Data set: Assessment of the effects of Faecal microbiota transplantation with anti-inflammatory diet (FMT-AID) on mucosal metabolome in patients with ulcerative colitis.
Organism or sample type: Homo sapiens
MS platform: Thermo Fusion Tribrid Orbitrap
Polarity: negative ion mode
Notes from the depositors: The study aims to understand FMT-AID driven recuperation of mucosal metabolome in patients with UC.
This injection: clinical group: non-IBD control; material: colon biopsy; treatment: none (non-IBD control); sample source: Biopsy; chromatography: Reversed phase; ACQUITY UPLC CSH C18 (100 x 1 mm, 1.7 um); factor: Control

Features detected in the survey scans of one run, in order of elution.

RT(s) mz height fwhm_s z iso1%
311 251.1039 5.2e4 11 - -
311 176.0386 4.4e4 14 - -
311 332.1252 2.7e4 7 - -
311 278.1148 1.5e4 7 - -
311 89.0265 8.7e3 37 - -
311 246.9366 7.7e3 12 - -
311 148.9389 7.0e3 11 - -
311 394.8918 6.4e3 39 - -
313 285.9087 9.5e4 188 - -
313 388.0653 7.4e4 195 - -
313 449.1793 2.0e4 9 - -
313 583.2738 1.1e4 7 - -
313 629.0739 9.4e3 130 - -
313 359.8712 9.3e3 48 - -
313 514.8936 8.6e3 44 - -
313 116.9315 7.2e3 9 - -
313 248.9189 6.7e3 16 - -
313 325.9012 6.1e3 18 - -
315 364.1533 5.1e4 9 - -
315 146.9232 3.2e4 37 - -
315 482.2163 2.7e4 9 - -
315 309.0842 1.9e4 9 - -
315 373.1732 1.3e4 9 - -
315 335.1364 1.1e4 12 - -
315 202.0333 1.1e4 9 - -
315 143.9334 9.5e3 103 - -
315 300.9023 7.8e3 50 - -
315 288.9366 7.3e3 23 - -
315 403.8786 6.8e3 14 - -
315 130.9288 5.9e3 18 - -
317 185.0431 4.6e4 11 - -
317 450.0881 1.9e4 12 - -
317 154.9749 1.4e4 53 - -
317 224.9993 8.8e3 55 - -
317 390.8744 7.9e3 16 - -
317 201.1133 7.5e3 12 - -
317 211.0612 6.2e3 16 - -
317 172.0615 5.5e3 18 - -
319 221.0932 5.8e4 9 - -
319 628.0704 4.0e4 151 - -
319 91.0132 2.7e4 9 - -
319 285.0731 2.2e4 7 - -
319 316.1516 1.6e4 18 - -
319 245.1145 1.5e4 7 - -
319 345.1781 9.0e3 14 - -
319 111.0450 8.2e3 16 - -
319 291.8651 7.9e3 50 - -
319 315.1676 7.6e3 12 - -
319 112.0038 7.1e3 25 - -
319 198.9317 6.4e3 12 - -
320 167.0325 8.8e4 9 - -
320 213.0381 5.4e4 9 - -
320 235.0201 3.4e4 9 - -
320 229.0031 3.4e4 9 - -
320 83.0501 3.1e4 9 - -
320 101.0606 2.9e4 9 - -
320 251.1138 2.3e4 14 - -
320 346.1622 2.1e4 11 - -
320 296.9907 1.7e4 7 - -
320 289.9733 1.4e4 7 - -
320 169.0506 9.4e3 344 - -
320 303.0078 8.5e3 7 - -
322 171.9469 9.3e3 107 - -
322 137.0355 6.7e3 43 - -
324 214.0486 9.3e4 226 - -
324 429.1546 5.5e4 7 - -
324 407.1726 5.0e4 7 - -
324 401.0282 4.5e4 9 - -
324 348.0052 4.3e4 9 - -
324 394.0106 4.0e4 11 - -
324 287.0442 2.6e4 7 - -
324 407.0450 2.6e4 9 - -
324 261.0414 2.2e4 7 - -
324 469.0154 1.9e4 7 - -
324 298.1410 1.9e4 9 - -
324 443.9931 1.9e4 7 - -
324 351.0134 1.9e4 9 - -
324 461.9982 1.7e4 7 - -
324 317.0631 1.1e4 7 - -
324 537.0032 1.1e4 7 - -
324 293.0524 1.0e4 7 - -
324 235.1090 9.9e3 7 - -
324 237.9078 7.8e3 131 - -
324 121.9439 7.8e3 28 - -
324 137.9911 7.0e3 34 - -
326 91.0130 3.9e4 21 - -
326 588.1102 3.3e4 64 - -
326 180.0302 1.7e4 305 - -
326 162.9823 6.7e3 57 - -
326 172.9579 6.3e3 37 - -
327 583.3605 4.5e4 9 1 34
327 199.0877 4.0e4 11 - -
327 497.1892 3.2e4 9 - -
327 307.0759 2.5e4 11 - -
327 278.1148 1.8e4 9 - -
327 293.0603 1.7e4 12 - -
327 384.1302 1.5e4 7 - -
327 98.0246 1.4e4 406 - -
327 306.0767 1.3e4 11 - -
327 323.0709 1.2e4 9 - -
327 413.0406 1.1e4 9 - -
327 321.0553 1.1e4 9 - -
327 313.0421 9.9e3 7 - -
327 165.0192 7.7e3 11 - -
329 291.1352 7.3e4 9 1 18
329 345.0529 5.6e4 14 - -
329 142.0661 4.7e4 9 - -
329 272.1618 1.3e4 9 - -
329 259.0760 1.2e4 7 - -
329 194.9898 8.7e3 78 - -
329 407.0234 8.7e3 7 - -
329 85.0293 8.4e3 14 - -
329 73.0293 7.5e3 43 - -
329 139.0035 7.3e3 27 - -
331 240.9942 8.7e4 9 - -
331 227.1038 2.8e4 11 - -
331 331.0608 2.2e4 9 - -
331 197.0356 1.5e4 44 - -
331 513.3408 1.3e4 7 - -
331 668.0960 1.2e4 155 - -
331 262.0836 1.0e4 14 - -
331 295.1277 8.4e3 12 - -
331 173.1183 7.6e3 62 - -
331 150.9799 7.3e3 37 - -
333 400.1979 1.2e5 9 - -
333 227.1402 4.7e4 18 - -
333 249.0382 3.6e4 7 - -
333 192.0666 3.4e4 9 - -
333 219.0511 2.5e4 16 - -
333 302.1359 2.2e4 11 - -
333 381.2146 1.6e4 7 - -
333 125.0243 1.3e4 142 - -
333 416.2154 1.1e4 9 - -
333 349.1196 1.1e4 11 - -
333 175.0634 1.0e4 11 - -
333 446.0723 9.0e3 28 - -
333 222.9500 8.8e3 96 - -
335 157.0505 2.9e4 380 - -
335 295.1400 2.8e4 9 - -
335 196.9855 2.7e4 117 - -
335 127.0399 2.4e4 14 - -
335 236.0929 2.0e4 27 - -
335 289.8856 1.6e4 208 - -
335 219.0875 1.4e4 14 - -
335 393.1418 1.2e4 7 - -
335 144.1029 1.1e4 9 - -
335 90.9968 9.5e3 32 - -
335 311.0087 8.2e3 7 - -
336 291.0447 8.7e4 18 1 14
336 342.0879 5.0e4 9 - -
336 90.9938 4.0e4 32 - -
336 176.0353 3.1e4 32 - -
336 208.0616 2.2e4 23 - -
336 99.0450 1.6e4 18 - -
336 279.0989 1.3e4 7 - -
336 313.0267 1.2e4 16 - -
336 188.0929 9.6e3 7 - -
336 155.8740 9.4e3 11 - -
336 161.0819 9.4e3 11 - -
336 126.9049 9.1e3 98 - -
336 330.1673 8.9e3 9 - -
336 208.9346 8.7e3 83 - -
336 105.0191 7.4e3 41 - -
336 421.8837 6.8e3 21 - -
336 608.0798 6.2e3 34 - -
338 258.0420 3.9e4 11 - -
338 179.0560 2.5e4 268 - -
338 263.1403 1.6e4 7 - -
338 649.0820 1.0e4 73 - -
338 320.0125 8.3e3 7 - -
338 204.0125 8.0e3 14 - -
338 190.9460 5.6e3 16 - -
340 146.9232 2.8e4 7 - -
340 174.0196 1.6e4 21 - -
340 452.9232 8.6e3 16 - -
340 154.9961 6.8e3 34 - -
340 160.0695 6.7e3 16 - -
340 232.9351 6.2e3 9 - -
342 192.0302 7.7e4 20 - -
342 443.8657 8.2e3 11 - -
342 345.0437 6.3e3 18 - -
343 188.0353 9.2e4 23 1 12
343 314.1723 8.5e3 9 - -
343 306.9193 6.4e3 16 - -
343 360.1779 6.0e3 7 - -
343 352.0133 5.6e3 12 - -
345 249.0341 3.9e4 23 - -
345 283.0573 3.2e4 25 - -
345 190.0561 1.7e4 14 - -
345 142.9289 1.0e4 142 - -
345 252.9036 7.5e3 27 - -
345 222.0772 7.4e3 14 - -
345 336.8907 7.1e3 23 - -
345 246.9366 6.0e3 11 - -
347 259.1301 7.4e4 9 - -
347 322.0026 7.3e4 18 - -
347 582.1914 4.5e4 11 1 24
347 226.0277 4.2e4 12 - -
347 147.0324 2.6e4 12 - -
347 322.1411 2.3e4 9 - -
347 379.0937 2.2e4 7 - -
347 307.9870 1.8e4 11 - -
347 224.0566 1.4e4 14 - -
347 228.0248 1.4e4 14 - -
347 128.0174 1.1e4 28 - -
347 112.0232 1.0e4 431 - -
347 168.0302 7.4e3 53 - -
349 206.0459 1.3e5 14 - -
349 234.0409 6.3e4 11 - -
349 326.0259 5.8e4 9 - -
349 228.0279 4.4e4 9 - -
349 320.0088 3.4e4 9 - -
349 146.0246 2.1e4 18 - -
349 190.0457 1.9e4 14 - -
349 236.0565 1.8e4 30 - -
349 387.9964 1.7e4 7 - -
349 284.1618 1.6e4 12 - -
349 267.0260 1.6e4 9 - -
349 251.0311 1.4e4 25 - -
349 304.0440 1.2e4 14 - -
349 250.0099 1.2e4 7 - -
349 191.0480 1.2e4 11 - -
349 335.9818 1.2e4 7 - -
349 162.0560 9.8e3 18 - -
351 184.0615 9.8e3 343 - -
351 178.0509 6.9e3 21 - -
351 248.0778 6.5e3 12 - -
351 633.0870 6.0e3 28 - -
352 350.1359 4.6e4 9 - -
352 334.0869 2.0e4 9 - -
352 174.0560 2.0e4 32 - -
352 272.9674 1.2e4 108 - -
352 380.1466 1.2e4 7 - -
352 391.9006 5.7e3 12 - -
354 706.2858 2.5e4 9 - -
354 635.4129 1.8e4 11 - -
354 426.5611 8.5e3 23 - -
354 221.0820 8.0e3 112 - -
354 240.9030 6.9e3 14 - -
354 228.9967 6.7e3 21 - -
354 162.0195 6.2e3 23 - -
354 291.8652 6.1e3 20 - -
356 410.1571 6.5e4 11 1 23
356 484.2029 2.0e4 9 - -
356 342.1673 1.6e4 9 - -
356 137.9911 6.6e3 21 - -
356 187.9418 5.8e3 25 - -
358 91.0065 2.6e4 18 - -
358 155.0349 9.6e3 337 - -
358 116.9423 6.7e3 43 - -
358 423.0019 5.6e3 14 - -
358 327.8594 5.1e3 20 - -
359 138.0559 4.6e4 11 - -
359 281.1121 3.6e4 9 - -
359 182.0459 2.3e4 11 - -
359 124.0402 1.9e4 437 - -
359 587.0302 1.1e4 208 - -
359 649.0819 1.0e4 62 - -
359 324.1932 9.7e3 7 - -
359 349.1196 9.6e3 12 - -
359 174.9603 7.2e3 21 - -
359 197.0819 6.4e3 16 - -
359 676.0928 6.4e3 16 - -
359 433.8718 6.4e3 28 - -
361 91.0130 3.7e4 27 - -
361 393.1234 2.8e4 80 1 23
361 566.0517 1.8e4 211 - -
361 176.9521 9.6e3 225 - -
361 112.0038 7.0e3 51 - -
361 608.0797 6.2e3 18 - -
363 114.9897 1.4e4 250 - -
363 150.9807 7.3e3 37 - -
363 292.9870 5.9e3 23 - -
363 115.0035 5.8e3 21 - -
365 276.0879 8.1e4 7 - -
365 357.0529 2.5e4 11 - -
365 371.9011 2.3e4 188 - -
365 356.1829 1.3e4 7 - -
365 90.9950 9.7e3 41 - -
366 606.0748 1.2e5 218 - -
366 90.9939 4.9e4 11 - -
366 667.0925 4.8e4 155 - -
366 460.1076 1.8e4 66 - -
366 89.0148 1.7e4 73 - -
366 112.9720 9.2e3 162 - -
366 116.9142 8.6e3 158 - -
366 689.0743 7.7e3 50 - -
366 390.8745 7.4e3 11 - -
366 85.0293 6.5e3 37 - -
368 220.0649 1.2e5 16 - -
368 295.1400 1.4e4 9 - -
368 118.9326 1.3e4 421 - -
368 162.9338 1.3e4 41 - -
368 288.0525 1.1e4 11 - -
368 189.0769 9.5e3 11 - -
368 205.9327 8.1e3 60 - -
368 159.8938 8.0e3 25 - -
368 403.8787 7.6e3 34 - -
368 174.9603 7.4e3 23 - -
368 174.9298 6.7e3 57 - -
368 90.9081 6.0e3 110 - -
370 91.0132 4.1e4 11 - -
370 178.9490 2.8e4 256 - -
370 243.9470 1.4e4 222 - -
370 277.1229 1.2e4 7 - -
370 139.0399 9.1e3 130 - -
370 421.8836 8.4e3 66 - -
370 180.9125 6.6e3 28 - -
370 197.9632 6.2e3 21 - -
370 100.9258 6.1e3 20 - -
370 156.8948 6.0e3 14 - -
370 136.8629 5.6e3 21 - -
372 565.0481 1.0e5 211 - -
372 248.9000 1.5e4 121 - -
372 375.8781 1.4e4 176 - -
372 690.3112 9.7e3 7 - -
372 134.8660 8.7e3 62 - -
372 132.0123 8.6e3 115 - -
372 91.2350 8.5e3 27 - -
372 568.7728 6.6e3 41 - -
372 174.9816 5.7e3 27 - -
374 411.1273 3.3e4 9 - -
374 143.0712 2.2e4 64 - -
374 325.8623 1.6e4 160 - -
374 178.0509 1.6e4 21 - -
374 500.3092 1.5e4 11 - -
374 324.0373 1.1e4 165 - -
374 143.9343 8.2e3 60 - -
374 137.0355 6.9e3 28 - -
374 163.8973 6.7e3 28 - -
375 413.2044 2.1e4 11 - -
375 186.9295 2.1e4 188 - -
375 132.8677 1.9e4 75 - -
375 378.1690 1.3e4 7 - -
375 201.0769 1.0e4 48 - -
375 325.9013 5.8e3 23 - -
377 607.0784 2.3e4 217 1 26
377 446.0722 9.8e3 92 - -
377 194.9898 7.4e3 57 - -
377 234.9118 7.0e3 11 - -
379 293.1145 1.1e5 9 - -
379 233.1032 1.9e4 11 - -
379 220.0252 1.5e4 28 - -
379 315.0965 1.5e4 9 - -
379 211.0612 8.7e3 163 - -
379 203.0925 8.6e3 9 - -
379 156.0301 7.8e3 186 - -
379 139.0148 6.8e3 46 - -
381 252.0879 9.1e4 12 1 13
381 414.2137 2.3e4 9 - -
381 381.2145 1.3e4 12 - -
381 175.0612 9.0e3 11 - -
381 153.0556 6.4e3 18 - -
381 102.9486 5.4e3 18 - -
382 178.9777 4.7e4 256 - -
382 184.9159 3.2e4 252 - -
382 172.0978 2.0e4 55 - -
382 357.0893 1.1e4 82 - -
382 652.0817 1.1e4 146 - -
382 544.2739 9.8e3 7 - -
382 73.0293 7.7e3 32 - -
382 232.9319 5.6e3 28 - -
384 229.0120 7.8e3 41 - -
384 320.8865 7.0e3 30 - -
384 197.0819 5.5e3 9 - -
384 201.9061 5.5e3 14 - -
386 146.9232 3.5e4 51 - -
386 191.9463 3.1e4 234 - -
386 286.9699 1.4e4 229 - -
386 628.0565 1.3e4 210 - -
386 354.9574 7.7e3 94 - -
386 443.8656 7.6e3 78 - -
386 617.9597 6.7e3 37 - -
386 68.9955 6.7e3 20 - -
386 135.9018 6.6e3 23 - -
388 164.9272 5.3e4 243 - -
388 91.0011 3.4e4 11 - -
388 601.2957 1.5e4 9 - -
388 318.1461 1.3e4 7 - -
388 316.5319 9.5e3 135 - -
388 268.8686 9.2e3 115 - -
388 437.8487 9.0e3 98 - -
388 283.9134 6.1e3 23 - -
388 103.9200 5.5e3 20 - -
388 195.0662 5.3e3 30 - -
388 163.9413 5.3e3 7 - -
390 588.2428 6.4e4 11 1 25
390 246.8866 2.3e4 254 - -
390 125.0355 1.0e4 288 - -
390 116.9308 9.6e3 25 - -
390 260.9023 6.9e3 21 - -
390 181.9766 6.7e3 12 - -
390 291.8652 5.9e3 9 - -
391 872.4857 1.9e4 9 - -
391 134.8647 1.3e4 69 - -
391 502.1182 9.8e3 59 - -
391 359.8712 9.3e3 87 - -
391 154.9961 8.9e3 55 - -
391 146.9829 7.7e3 28 - -
393 157.0117 7.0e4 252 - -
